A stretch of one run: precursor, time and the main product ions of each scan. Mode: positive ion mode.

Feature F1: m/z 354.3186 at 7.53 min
94.998 27
111.065 25
131.068 46
135.088 27
143.069 27
253.291 28
331.270 43
331.302 28
349.314 30
354.320 100

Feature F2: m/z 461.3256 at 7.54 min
163.137 28
261.154 24
427.358 25
443.318 100
443.363 36
444.326 38
445.361 47
458.311 33
459.304 34
459.342 38

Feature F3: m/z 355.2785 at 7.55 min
127.112 12
153.135 9
174.084 12
211.143 9
222.055 12
331.308 29
338.334 9
339.326 11
353.277 13
355.273 100

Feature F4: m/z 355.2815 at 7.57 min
129.087 10
213.190 16
297.234 12
313.291 13
317.163 10
319.299 11
331.291 17
337.316 15
339.330 12
355.277 100

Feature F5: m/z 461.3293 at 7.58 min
163.152 37
339.276 38
415.306 32
427.344 39
443.338 44
445.372 48
446.368 34
459.304 43
459.349 82
461.333 100

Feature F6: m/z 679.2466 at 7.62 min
225.102 2
337.023 3
337.101 48
338.104 6
365.135 100
366.138 18
677.472 4

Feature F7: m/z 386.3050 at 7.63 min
106.065 100
107.071 15
108.078 8
149.061 6
163.146 7
330.120 5
331.224 5
351.330 5
369.272 5
386.302 30

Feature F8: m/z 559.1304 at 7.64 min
223.060 11
225.036 6
299.071 5
301.057 8
302.064 6
357.074 5
372.086 5
373.104 15
411.362 5
559.128 100

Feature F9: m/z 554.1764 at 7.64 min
223.063 47
225.049 33
285.006 33
297.083 10
299.069 22
355.071 35
356.071 14
371.100 100
372.097 33
373.100 23

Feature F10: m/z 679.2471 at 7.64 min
337.019 3
337.102 55
338.103 10
339.112 2
365.134 100
366.131 16
367.137 4
677.437 5

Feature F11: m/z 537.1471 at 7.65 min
225.049 31
299.065 32
355.070 71
371.105 100
372.088 29
372.106 30
373.085 33
534.350 33
535.342 57
535.393 48

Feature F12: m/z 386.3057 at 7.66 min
106.039 16
106.065 100
108.077 12
119.083 15
123.111 11
163.145 11
187.149 11
275.193 11
384.304 12
386.303 65

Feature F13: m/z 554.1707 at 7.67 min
223.066 100
223.101 42
284.999 83
299.060 37
355.091 43
371.082 100
371.107 83
372.083 32
372.099 44
552.302 42

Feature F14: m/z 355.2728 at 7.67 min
125.137 28
167.109 36
209.141 31
280.235 27
301.292 29
331.297 100
349.306 37
352.674 27
353.268 66
353.301 41

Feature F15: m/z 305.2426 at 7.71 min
110.058 13
145.067 17
145.087 12
173.096 12
201.147 13
220.171 9
288.105 10
289.174 16
289.286 8
305.240 100

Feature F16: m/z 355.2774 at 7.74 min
125.133 17
172.085 18
183.172 15
201.084 16
222.061 17
233.187 19
331.299 29
335.294 19
339.249 16
355.281 100

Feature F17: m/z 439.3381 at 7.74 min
205.158 13
219.132 14
228.184 14
311.262 38
312.275 19
437.204 18
437.245 16
437.323 100
437.405 15
439.336 81

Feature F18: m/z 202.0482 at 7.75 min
200.974 14
202.048 100

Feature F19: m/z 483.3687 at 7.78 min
97.104 6
157.065 6
189.115 11
227.129 14
261.108 6
267.271 6
447.378 7
448.449 7
481.344 37
483.369 100

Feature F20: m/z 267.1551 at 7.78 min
99.047 14
136.116 14
228.001 7
247.236 8
248.249 11
249.143 17
265.108 9
265.144 11
265.249 32
267.156 100

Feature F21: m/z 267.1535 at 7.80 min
244.051 12
249.145 35
251.102 13
265.078 11
265.137 9
267.154 100

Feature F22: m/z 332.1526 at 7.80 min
149.038 47
149.065 100
150.056 27
185.114 22
225.030 21
239.233 22
266.239 21
312.274 19
314.290 20
330.328 34

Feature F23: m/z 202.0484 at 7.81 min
201.075 11
201.991 11
202.002 11
202.051 100

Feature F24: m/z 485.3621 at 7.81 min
91.023 26
125.086 25
191.179 23
227.124 30
229.054 30
231.132 24
337.109 28
401.298 25
482.372 24
483.366 100

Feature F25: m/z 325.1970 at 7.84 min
95.090 12
139.110 10
155.102 10
163.150 10
188.117 10
244.031 9
244.193 9
284.107 10
323.127 9
325.194 100

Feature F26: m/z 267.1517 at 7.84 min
232.196 8
249.147 7
251.125 11
265.219 5
267.154 100

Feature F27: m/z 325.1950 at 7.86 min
172.173 13
184.167 14
185.143 14
237.175 14
244.215 20
257.249 17
309.217 20
310.245 16
323.206 19
325.197 100

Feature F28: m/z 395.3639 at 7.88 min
95.087 19
105.067 44
159.114 18
221.227 20
241.189 26
259.245 17
261.252 19
316.293 18
337.105 25
395.363 100

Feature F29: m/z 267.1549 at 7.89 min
249.229 18
265.131 12
267.153 100

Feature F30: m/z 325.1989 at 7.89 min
109.098 16
121.129 4
181.118 14
185.191 9
244.209 15
249.222 8
323.181 7
323.205 8
323.276 15
325.194 100

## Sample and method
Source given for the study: environmental samples
MS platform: maXis
Study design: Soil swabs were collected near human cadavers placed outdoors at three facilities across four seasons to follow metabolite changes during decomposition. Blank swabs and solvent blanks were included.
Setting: semi-arid steppe facility
Material: soil swab near human cadaver
Method: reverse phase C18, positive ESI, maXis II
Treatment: cadaver decomposition
Study: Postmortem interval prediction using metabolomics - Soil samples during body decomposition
